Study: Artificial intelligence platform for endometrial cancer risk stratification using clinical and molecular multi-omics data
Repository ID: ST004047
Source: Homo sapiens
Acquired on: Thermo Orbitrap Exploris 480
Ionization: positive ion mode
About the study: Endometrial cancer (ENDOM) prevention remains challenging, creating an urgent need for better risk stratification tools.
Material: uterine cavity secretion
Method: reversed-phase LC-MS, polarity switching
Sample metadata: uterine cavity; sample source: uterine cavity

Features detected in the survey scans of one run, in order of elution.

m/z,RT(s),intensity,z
680.853,248,1.4e6,2
639.937,248,9.4e5,-
706.655,248,9.1e5,-
533.449,248,6.8e5,-
874.415,249,8.5e6,1
215.125,249,8.5e6,1
525.288,249,7.9e6,1
645.336,249,2.5e6,2
503.306,249,2.5e6,1
800.170,249,2.5e6,-
88.023,249,1.9e6,-
516.792,249,1.9e6,2
209.115,249,1.9e6,-
541.262,249,1.7e6,-
896.397,249,1.5e6,1
380.183,249,1.2e6,-
456.685,249,1.2e6,2
534.311,249,9.5e5,-
157.170,249,7.8e5,-
648.326,249,7.3e5,-
151.112,249,7.3e5,-
577.332,250,8.5e6,2
74.060,250,3.0e6,-
624.380,250,2.8e6,1
701.337,250,1.7e6,2
588.323,250,1.3e6,-
523.269,250,9.1e5,2
107.086,250,8.5e5,-
245.059,250,6.4e5,-
457.275,250,4.6e6,1
462.231,250,2.2e6,-
465.756,250,1.2e6,2
477.917,250,8.3e5,3
440.249,250,7.1e5,-
474.292,251,2.7e6,1
541.750,251,2.2e6,2
402.270,251,2.2e6,1
202.089,251,1.6e6,-
717.705,251,1.4e6,3
769.866,251,1.4e6,2
728.634,251,1.2e6,2
538.530,251,1.1e6,2
496.274,251,1.0e6,-
301.126,251,7.3e5,-
716.372,251,6.5e5,2
334.140,252,2.7e6,1
538.782,252,1.5e6,-
451.219,252,1.3e6,-
289.118,252,1.1e6,-
491.753,252,9.6e5,2
356.122,252,8.2e5,-
620.785,252,8.1e5,2
604.354,252,7.4e5,-
1009.447,252,6.9e5,1
619.324,252,2.3e6,2
547.332,252,2.1e6,-
102.128,253,1.1e7,-
569.314,253,5.2e6,1
243.134,253,3.1e6,1
668.406,253,1.9e6,1
601.822,253,1.3e6,2
585.289,253,1.3e6,-
728.384,253,7.8e5,2
602.799,253,7.4e5,2
657.836,253,6.9e5,-
774.399,254,6.1e6,1
591.809,254,5.0e6,2
760.894,254,4.7e6,2
761.145,254,4.6e6,-
760.643,254,3.0e6,1
608.917,254,1.6e6,-
796.377,254,1.4e6,1
394.875,254,1.2e6,3
609.318,254,9.7e5,-
1013.855,254,8.6e5,3
501.302,254,4.4e6,1
777.722,254,1.9e6,3
583.794,254,1.7e6,-
506.257,254,1.7e6,1
583.543,254,1.4e6,2
609.118,254,1.3e6,-
347.124,254,1.2e6,-
819.681,254,6.5e5,-
446.296,255,3.2e6,1
609.287,255,7.5e5,-
587.801,255,7.2e5,2
517.795,255,7.0e5,-
451.251,255,6.4e5,-
613.341,256,3.7e6,1
364.187,256,2.1e6,1
672.827,256,1.2e6,2
630.318,256,1.1e6,2
629.314,256,1.0e6,-
890.453,256,1.9e6,3
668.092,256,1.5e6,2
712.432,256,1.2e6,1
591.358,256,1.1e6,1
503.289,256,1.0e6,2
548.293,256,9.0e5,2
407.228,256,7.3e5,-
